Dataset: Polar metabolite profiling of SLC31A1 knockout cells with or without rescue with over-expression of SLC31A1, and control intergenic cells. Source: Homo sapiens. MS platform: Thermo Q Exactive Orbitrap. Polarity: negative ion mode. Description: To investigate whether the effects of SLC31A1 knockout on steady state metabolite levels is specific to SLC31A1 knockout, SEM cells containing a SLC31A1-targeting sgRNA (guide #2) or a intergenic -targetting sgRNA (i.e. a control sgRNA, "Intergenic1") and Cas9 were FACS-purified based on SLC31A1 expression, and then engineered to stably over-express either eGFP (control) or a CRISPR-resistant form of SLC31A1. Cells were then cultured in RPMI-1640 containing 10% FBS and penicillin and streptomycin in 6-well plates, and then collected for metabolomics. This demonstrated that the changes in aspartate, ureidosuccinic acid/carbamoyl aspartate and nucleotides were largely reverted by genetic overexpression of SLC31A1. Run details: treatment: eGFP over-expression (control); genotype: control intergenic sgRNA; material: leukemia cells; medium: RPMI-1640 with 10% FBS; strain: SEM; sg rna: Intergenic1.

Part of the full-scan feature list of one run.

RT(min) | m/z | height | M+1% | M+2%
7.96 | 303.974 | 6.0e5 | - | -
7.96 | 273.976 | 5.5e5 | - | -
7.96 | 261.980 | 5.0e5 | - | -
7.96 | 395.178 | 4.6e5 | - | -
7.96 | 394.759 | 4.0e5 | - | -
7.96 | 428.932 | 3.7e5 | - | -
7.97 | 426.955 | 1.1e6 | - | -
7.97 | 196.028 | 6.9e5 | - | -
7.97 | 292.072 | 6.8e5 | - | -
7.97 | 169.008 | 6.0e5 | - | -
7.97 | 185.986 | 5.4e5 | - | -
7.97 | 154.947 | 4.5e5 | - | -
7.97 | 555.998 | 3.8e5 | - | -
7.97 | 403.061 | 3.5e5 | - | -
7.97 | 86.025 | 2.8e5 | - | -
7.97 | 258.921 | 2.7e5 | - | -
7.97 | 375.852 | 2.6e5 | - | -
7.99 | 460.900 | 2.2e6 | 22 | -
8.00 | 248.046 | 1.6e6 | - | -
8.00 | 459.906 | 8.6e5 | - | -
8.00 | 162.041 | 5.1e5 | - | -
8.00 | 246.030 | 3.8e5 | - | -
8.00 | 87.885 | 3.6e5 | - | -
8.00 | 217.035 | 3.6e5 | - | -
8.00 | 216.992 | 3.2e5 | - | -
8.00 | 299.966 | 2.7e5 | - | -
8.02 | 247.026 | 1.7e6 | - | -
8.02 | 183.013 | 5.7e5 | - | -
8.02 | 253.093 | 4.2e5 | - | -
8.02 | 123.009 | 3.2e5 | - | -
8.02 | 444.966 | 3.1e5 | - | -
8.02 | 102.020 | 2.8e5 | - | -
8.05 | 277.943 | 9.1e5 | 9 | -
8.05 | 460.960 | 8.4e5 | - | -
8.05 | 239.003 | 6.7e5 | - | -
8.05 | 148.994 | 5.1e5 | - | -
8.05 | 263.999 | 4.6e5 | - | -
8.05 | 112.999 | 3.6e5 | - | -
8.05 | 288.054 | 3.3e5 | - | -
8.08 | 323.079 | 1.4e6 | 11 | -
8.08 | 403.555 | 7.9e5 | - | -
8.08 | 808.119 | 6.0e5 | 30 | -
8.08 | 316.981 | 5.2e5 | - | -
8.08 | 322.083 | 3.4e5 | - | -
8.08 | 198.954 | 3.3e5 | - | -
8.08 | 334.991 | 2.9e5 | - | -
8.08 | 173.093 | 2.8e5 | - | -
8.08 | 348.074 | 2.6e5 | 26 | -
8.10 | 220.046 | 3.2e5 | - | -
8.10 | 127.004 | 2.6e5 | - | -
8.10 | 103.999 | 2.6e5 | - | -
8.13 | 106.996 | 3.2e6 | - | -
8.13 | 187.025 | 4.3e5 | - | -
8.13 | 199.990 | 3.9e5 | - | -
8.13 | 314.965 | 3.4e5 | - | -
8.16 | 194.906 | 7.8e5 | - | -
8.16 | 134.047 | 4.6e5 | - | -
8.16 | 272.883 | 3.3e5 | - | -
8.16 | 94.983 | 3.2e5 | - | -
8.17 | 351.074 | 1.2e6 | 14 | -
8.17 | 236.988 | 6.8e5 | - | -
8.17 | 402.991 | 3.6e5 | - | -
8.18 | 76.970 | 2.4e6 | - | -
8.18 | 95.980 | 1.6e6 | - | -
8.18 | 259.977 | 8.8e5 | 18 | 21
8.18 | 365.994 | 5.6e5 | - | -
8.18 | 229.958 | 4.4e5 | - | -
8.18 | 287.923 | 3.9e5 | - | -
8.18 | 336.074 | 3.4e5 | - | -
8.18 | 154.996 | 3.1e5 | - | -
8.18 | 275.979 | 2.6e5 | - | -
8.20 | 287.052 | 1.2e6 | - | -
8.21 | 154.014 | 2.2e6 | - | -
8.21 | 344.976 | 1.3e6 | 14 | -
8.21 | 96.977 | 1.1e6 | - | -
8.21 | 362.054 | 9.0e5 | 22 | -
8.21 | 148.994 | 6.3e5 | - | -
8.21 | 379.978 | 5.0e5 | - | -
8.21 | 127.999 | 2.9e5 | - | -
8.21 | 126.020 | 2.9e5 | - | -
8.21 | 350.078 | 2.8e5 | - | -
8.21 | 378.049 | 2.7e5 | - | -
8.24 | 88.004 | 2.1e6 | - | -
8.24 | 394.944 | 5.8e5 | - | -
8.24 | 102.056 | 4.3e5 | - | -
8.24 | 110.025 | 3.6e5 | - | -
8.24 | 343.979 | 3.2e5 | - | -
8.25 | 593.960 | 7.8e5 | - | -
8.25 | 362.985 | 4.9e5 | - | -
8.26 | 349.014 | 1.1e6 | 18 | 12
8.26 | 305.024 | 6.6e5 | - | -
8.26 | 333.027 | 6.4e5 | - | -
8.26 | 395.063 | 3.8e5 | - | -
8.26 | 261.042 | 3.7e5 | - | -
8.26 | 335.021 | 2.9e5 | - | -
8.28 | 494.891 | 8.9e5 | 29 | 15
8.28 | 363.037 | 3.8e5 | 24 | -
8.29 | 272.022 | 1.2e6 | - | -
8.29 | 222.062 | 9.6e5 | - | -
8.29 | 328.013 | 6.0e5 | - | -
8.29 | 394.080 | 5.3e5 | 18 | -
8.29 | 173.082 | 5.0e5 | - | -
8.29 | 170.052 | 3.7e5 | - | -
8.32 | 204.051 | 9.8e5 | - | -
8.32 | 96.977 | 9.0e5 | - | -
8.32 | 291.053 | 5.3e5 | - | -
8.32 | 164.039 | 4.9e5 | - | -
8.32 | 189.021 | 4.7e5 | - | -
8.32 | 116.928 | 4.0e5 | - | -
8.32 | 366.086 | 3.8e5 | - | -
8.32 | 125.007 | 2.9e5 | - | -
8.34 | 304.036 | 2.1e6 | - | -
8.34 | 201.041 | 6.8e5 | - | -
8.34 | 335.073 | 5.7e5 | - | -
8.34 | 319.028 | 5.6e5 | - | -
8.34 | 331.046 | 4.2e5 | - | -
8.34 | 135.018 | 4.0e5 | - | -
8.36 | 372.073 | 1.3e6 | - | -
8.37 | 365.084 | 1.7e6 | - | -
8.37 | 123.902 | 1.1e6 | - | -
8.37 | 275.021 | 6.0e5 | - | -
8.37 | 322.046 | 5.9e5 | - | -
8.37 | 353.090 | 5.6e5 | - | -
8.37 | 343.059 | 3.8e5 | - | -
8.37 | 159.010 | 3.2e5 | - | -
8.37 | 136.994 | 3.0e5 | - | -
8.37 | 262.950 | 2.8e5 | - | -
8.39 | 325.095 | 3.6e5 | - | -
8.39 | 295.885 | 2.7e6 | 8 | 67
8.39 | 323.042 | 2.1e6 | - | -
8.39 | 332.043 | 1.7e6 | - | -
8.39 | 375.085 | 1.5e6 | 19 | -
8.39 | 344.078 | 1.5e6 | - | -
8.39 | 306.036 | 9.0e5 | - | -
8.39 | 153.030 | 5.3e5 | - | -
8.39 | 293.032 | 4.8e5 | - | -
8.39 | 299.880 | 4.3e5 | - | -
8.39 | 411.097 | 4.1e5 | - | -
8.39 | 202.049 | 3.1e5 | - | -
8.39 | 363.974 | 2.7e5 | - | -
8.42 | 167.021 | 1.2e6 | - | -
8.42 | 181.072 | 1.1e6 | - | -
8.42 | 109.041 | 8.6e5 | - | -
8.42 | 157.062 | 6.6e5 | - | -
8.42 | 374.089 | 4.5e5 | - | -
8.42 | 367.099 | 3.2e5 | - | -
8.42 | 216.051 | 2.6e5 | - | -
8.44 | 307.066 | 6.4e5 | - | -
8.45 | 96.970 | 3.3e6 | - | -
8.45 | 303.052 | 7.2e5 | - | -
8.45 | 148.994 | 6.7e5 | - | -
8.45 | 664.118 | 6.4e5 | - | -
8.45 | 297.046 | 3.1e5 | - | -
8.45 | 334.991 | 3.0e5 | - | -
8.47 | 304.048 | 2.0e6 | - | -
8.47 | 135.024 | 2.6e6 | - | -
8.47 | 117.019 | 1.7e6 | - | -
8.47 | 157.012 | 6.2e5 | - | -
8.47 | 211.001 | 5.6e5 | - | -
8.47 | 291.033 | 3.5e5 | - | -
8.47 | 286.069 | 3.2e5 | - | -
8.47 | 310.056 | 3.0e5 | - | -
8.49 | 338.077 | 2.4e6 | - | -
8.49 | 323.059 | 4.6e5 | - | -
8.50 | 195.811 | 2.6e6 | - | -
8.50 | 199.805 | 1.5e6 | - | -
8.50 | 321.044 | 1.4e6 | - | -
8.50 | 343.034 | 9.5e5 | - | -
8.50 | 222.765 | 7.8e5 | - | -
8.50 | 309.044 | 5.1e5 | - | -
8.50 | 220.983 | 4.4e5 | - | -
8.50 | 76.763 | 3.1e5 | - | -
8.50 | 309.087 | 2.9e5 | - | -
8.52 | 313.023 | 2.4e6 | 12 | -
8.53 | 135.034 | 2.5e6 | - | -
8.53 | 197.808 | 2.3e6 | - | -
8.53 | 135.071 | 1.2e6 | - | -
8.53 | 293.049 | 1.1e6 | - | -
8.53 | 192.988 | 1.0e6 | - | -
8.53 | 185.969 | 9.5e5 | - | -
8.53 | 351.055 | 8.1e5 | - | -
8.53 | 135.012 | 5.7e5 | - | -
8.53 | 391.001 | 5.5e5 | - | -
8.53 | 278.932 | 4.4e5 | - | -
8.53 | 341.079 | 3.3e5 | - | -
8.53 | 291.008 | 2.7e5 | - | -
8.55 | 341.018 | 2.1e6 | 11 | -
8.55 | 380.986 | 1.5e6 | 21 | -
8.55 | 244.027 | 1.5e6 | - | -
8.55 | 165.048 | 9.9e5 | - | -
8.55 | 349.039 | 9.9e5 | - | -
8.55 | 453.086 | 5.1e5 | - | -
8.55 | 371.028 | 3.8e5 | - | -
8.55 | 237.125 | 3.3e5 | - | -
8.55 | 295.012 | 3.2e5 | - | -
8.55 | 506.981 | 2.9e5 | - | -
8.55 | 279.102 | 2.7e5 | - | -
8.58 | 167.044 | 1.7e6 | - | -
8.58 | 271.067 | 1.6e6 | - | -
8.58 | 278.072 | 1.2e6 | - | -
